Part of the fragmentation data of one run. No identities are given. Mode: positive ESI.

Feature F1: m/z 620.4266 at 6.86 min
strong (>30%): 166.090 242.951 144.077 177.110 618.447 613.337 617.421 569.288 331.211 579.354

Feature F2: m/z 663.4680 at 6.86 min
strong (>30%): 495.262 551.331 439.201 607.388 383.147
medium (5-30%): 440.209 496.266 552.328 327.083 384.142

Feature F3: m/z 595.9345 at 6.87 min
strong (>30%): 529.349 80.055 200.103 138.089 166.098 185.121 247.182 250.187 221.140 334.175

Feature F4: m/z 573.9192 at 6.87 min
strong (>30%): 144.085 377.165 513.341 288.208 455.336 427.236 571.389 85.105 347.186 213.167

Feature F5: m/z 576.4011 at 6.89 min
strong (>30%): 524.696 144.077 300.201 89.060 111.040 332.197 326.195 382.444 409.135 469.392

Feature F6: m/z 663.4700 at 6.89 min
strong (>30%): 495.268 551.327 439.203 383.141
medium (5-30%): 496.268 552.328 607.394 608.396 440.205 384.139

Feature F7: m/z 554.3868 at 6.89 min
strong (>30%): 551.634 532.889 550.630 166.098 133.087 87.044 89.054 144.077 552.620 300.156

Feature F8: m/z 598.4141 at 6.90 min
strong (>30%): 396.380 153.120 239.161 328.282 537.386 409.313 339.333 509.406 583.473 117.962

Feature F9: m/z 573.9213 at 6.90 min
strong (>30%): 377.219 175.054 163.146 290.207 473.314 83.082 543.327 286.296 407.342 81.073

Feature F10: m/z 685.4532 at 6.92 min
strong (>30%): 552.341 496.282 497.274 440.207 144.077 495.263 441.207 579.722 158.964 532.347

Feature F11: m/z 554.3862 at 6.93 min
strong (>30%): 551.643 550.628 552.637 244.164 177.118 298.348 440.230 552.377 161.084 525.309

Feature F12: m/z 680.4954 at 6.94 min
strong (>30%): 495.268 607.392 439.199 551.324 496.272
medium (5-30%): 552.322 383.141 663.458 608.391 664.452

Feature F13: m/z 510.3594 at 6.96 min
strong (>30%): 155.098 172.124 206.107 485.343 193.114 289.205 285.240 482.258

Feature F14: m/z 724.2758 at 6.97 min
strong (>30%): 685.438
medium (5-30%): 686.440 683.230 685.231 551.328 684.234
weak (<5%): 495.261 607.384 667.207 439.201

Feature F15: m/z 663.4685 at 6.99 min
strong (>30%): 495.267 551.327 439.204 383.141
medium (5-30%): 607.390 496.270 440.209 552.337 327.081 384.141

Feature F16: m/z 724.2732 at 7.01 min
strong (>30%): 685.437 686.440
medium (5-30%): 683.228 685.233 684.234 439.203 495.267 551.324
weak (<5%): 607.392 686.229

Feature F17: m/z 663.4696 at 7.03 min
strong (>30%): 495.268 551.330 439.206 496.271
medium (5-30%): 552.333 383.141 607.394 608.395 327.076 440.204

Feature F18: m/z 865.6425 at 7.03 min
strong (>30%): 199.130 197.076 200.148 807.689 205.102 354.288 202.144 342.334 537.371 184.194

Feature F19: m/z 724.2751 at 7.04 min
strong (>30%): 685.439 686.440
medium (5-30%): 683.231
weak (<5%): 687.434 439.200 685.224 495.273 607.398 684.227

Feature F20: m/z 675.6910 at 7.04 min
strong (>30%): 338.344
medium (5-30%): 321.317 339.347 303.305 322.320
weak (<5%): 282.280 149.133 170.156 163.149 268.271

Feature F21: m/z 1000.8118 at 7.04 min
strong (>30%): 607.392 495.265 663.456 551.329 664.459
medium (5-30%): 608.394 552.330 496.268 439.200 665.462

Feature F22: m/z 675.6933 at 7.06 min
strong (>30%): 338.344 321.317
medium (5-30%): 339.347 303.305 322.321
weak (<5%): 149.134 198.187 212.202 240.233 268.265

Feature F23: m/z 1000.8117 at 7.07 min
strong (>30%): 663.455 607.392 495.265 551.328 664.457
medium (5-30%): 608.394 552.331 496.267 439.204 665.462

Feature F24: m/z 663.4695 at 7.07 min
strong (>30%): 495.261 439.200 551.330 383.141 552.329
medium (5-30%): 607.379 440.206 496.265 497.268 384.147

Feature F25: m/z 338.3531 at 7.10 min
strong (>30%): 83.082 163.149 135.116 100.077 93.071 97.102 95.085 149.131 109.102 296.337

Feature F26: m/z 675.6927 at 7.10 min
strong (>30%): 338.344
medium (5-30%): 321.316 339.346 303.306 322.318
weak (<5%): 198.188 254.248 268.265 109.102 97.100

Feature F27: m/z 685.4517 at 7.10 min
strong (>30%): 496.268 133.092 178.112 440.177 608.464 637.058 406.237 668.518 498.276 91.074

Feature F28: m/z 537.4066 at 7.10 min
strong (>30%): 471.103 172.114 473.097 353.689 286.035 369.211 534.376
medium (5-30%): 286.178 335.131 104.973

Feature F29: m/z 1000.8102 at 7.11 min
strong (>30%): 663.453 607.389 495.267 551.328
medium (5-30%): 608.394 664.456 552.329 496.268 439.206 665.464

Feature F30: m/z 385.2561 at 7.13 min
strong (>30%): 273.122 160.997
medium (5-30%): 102.014 274.124 275.119
weak (<5%): 118.971 162.995

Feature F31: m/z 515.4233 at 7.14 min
strong (>30%): 513.413
medium (5-30%): 143.018 117.106 510.069 135.065 480.455 367.352 89.008 209.156 258.154

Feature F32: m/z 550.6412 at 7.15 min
strong (>30%): 298.356
medium (5-30%): 509.323 89.060 366.095 541.918 374.299 361.985 288.165 311.155 274.176

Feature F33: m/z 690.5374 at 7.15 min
strong (>30%): 687.443 686.440 537.402
medium (5-30%): 273.217 443.393 603.426 187.112 429.334 174.086 688.506

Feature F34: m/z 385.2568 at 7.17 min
strong (>30%): 273.123 160.997
medium (5-30%): 102.013 274.125 118.976 275.118
weak (<5%): 162.994 161.997 231.100

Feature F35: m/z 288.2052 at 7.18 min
strong (>30%): 186.054 175.063 286.181 188.072 147.067 187.061
medium (5-30%): 146.062 198.097 199.094 159.060

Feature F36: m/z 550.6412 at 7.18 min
strong (>30%): 298.349 89.060
medium (5-30%): 253.241 299.351 336.369 396.341 365.107 408.372 509.319 419.211

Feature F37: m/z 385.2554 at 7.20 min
strong (>30%): 273.123 160.995 102.011
medium (5-30%): 274.125 231.097 275.126 383.284 161.999
weak (<5%): 162.990 382.281

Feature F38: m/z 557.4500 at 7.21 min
strong (>30%): 302.208 288.186 554.414 443.301 274.164 147.966 256.139 421.195 543.415 340.331

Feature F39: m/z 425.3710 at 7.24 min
strong (>30%): 423.327
medium (5-30%): 407.292 391.256 408.298 399.048
weak (<5%): 393.263 379.271 351.223 357.149 394.287

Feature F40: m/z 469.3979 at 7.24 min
strong (>30%): 172.115 116.052 229.936 114.097 315.084 268.088 107.073 429.314 467.376
medium (5-30%): 174.111

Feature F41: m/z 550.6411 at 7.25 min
strong (>30%): 298.340 299.357
medium (5-30%): 314.219 272.174 225.253 385.165 419.301 266.119 336.240 547.783

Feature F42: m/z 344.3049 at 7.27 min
strong (>30%): 328.264 329.274
medium (5-30%): 314.251 244.175 330.281 231.163 230.152 269.050 220.175 292.978

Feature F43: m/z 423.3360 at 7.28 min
strong (>30%): 407.304 393.276
medium (5-30%): 408.303 267.140 221.236 253.099 351.236 392.284 405.223 395.264

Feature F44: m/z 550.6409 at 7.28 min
strong (>30%): 298.351 130.165 244.135 387.396
medium (5-30%): 470.255 391.182 365.108 300.356 463.397 442.293

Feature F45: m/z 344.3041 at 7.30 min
strong (>30%): 328.264 329.269
medium (5-30%): 314.250 330.271 244.165 148.107 230.149 315.256 134.053 341.392

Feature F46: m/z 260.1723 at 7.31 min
strong (>30%): 175.064
medium (5-30%): 176.068 245.302 188.071 146.061 186.055 130.068 174.057 159.077 172.074

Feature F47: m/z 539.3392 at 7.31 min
strong (>30%): 497.283 498.287
medium (5-30%): 441.219 442.219 515.297 539.342 499.291 536.620 397.842 254.064

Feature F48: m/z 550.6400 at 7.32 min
strong (>30%): 298.356 431.344 547.442 250.127
medium (5-30%): 299.065 245.192 509.379 481.238 375.373 499.245

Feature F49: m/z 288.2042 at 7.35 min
strong (>30%): 186.057 175.064 286.182
medium (5-30%): 174.061 188.070 190.088 158.057 189.088 146.071 201.078

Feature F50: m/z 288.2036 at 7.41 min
strong (>30%): 288.199 286.183 186.057 175.062
medium (5-30%): 188.068 158.057 187.069 174.056 202.092 221.017

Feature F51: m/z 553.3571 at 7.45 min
strong (>30%): 550.630
medium (5-30%): 551.627 497.284 498.285 288.187 433.371 550.393 298.348 533.419 551.342

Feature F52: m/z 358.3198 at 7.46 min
strong (>30%): 342.279 344.295 140.144 259.210
medium (5-30%): 261.167 215.181 343.290 312.325

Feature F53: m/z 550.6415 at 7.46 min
strong (>30%): 550.634
medium (5-30%): 178.981 298.352 140.149 299.351 379.173 219.192 547.361
weak (<5%): 497.254

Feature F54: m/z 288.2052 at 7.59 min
strong (>30%): 286.180 175.069 146.058 147.074 186.057 188.070
medium (5-30%): 170.056 198.088 268.266 144.054

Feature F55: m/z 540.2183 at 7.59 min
strong (>30%): 172.118
medium (5-30%): 116.051 198.932 134.991 148.992 179.066 537.386 374.022 250.136 288.197

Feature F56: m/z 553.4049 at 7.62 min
strong (>30%): 313.185
medium (5-30%): 314.187 550.629 263.202 551.635
weak (<5%): 315.180

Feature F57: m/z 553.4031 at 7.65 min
strong (>30%): 313.182 550.629
medium (5-30%): 551.630 263.196 314.180
weak (<5%): 270.190 298.348 315.180 363.720 551.382

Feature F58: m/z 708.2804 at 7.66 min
strong (>30%): 667.238 669.233 668.238
medium (5-30%): 651.207 670.233 685.248 433.119 383.077 611.172 653.201

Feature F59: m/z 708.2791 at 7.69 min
strong (>30%): 667.238 669.231
medium (5-30%): 651.200 668.235 670.233 383.082 433.107 317.032 686.261 333.055

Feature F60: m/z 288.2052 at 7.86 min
strong (>30%): 286.187 186.062 175.064 248.135 146.062 188.081 202.083 159.076
medium (5-30%): 174.056 196.075

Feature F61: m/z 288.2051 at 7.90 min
strong (>30%): 186.057 286.176 175.063
medium (5-30%): 203.079 212.097 268.066 176.078 160.074 201.068 172.073

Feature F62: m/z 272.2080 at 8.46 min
strong (>30%): 272.208 159.069
medium (5-30%): 270.192 172.080 175.063 160.072 185.086 225.063 187.095 184.079

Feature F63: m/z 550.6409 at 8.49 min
strong (>30%): 550.636
medium (5-30%): 298.352 511.379 509.378 286.178 474.396 525.894 239.171 299.362 294.311

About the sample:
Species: Pseudomonas aeruginosa
Mass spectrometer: microTOF LC
Sample: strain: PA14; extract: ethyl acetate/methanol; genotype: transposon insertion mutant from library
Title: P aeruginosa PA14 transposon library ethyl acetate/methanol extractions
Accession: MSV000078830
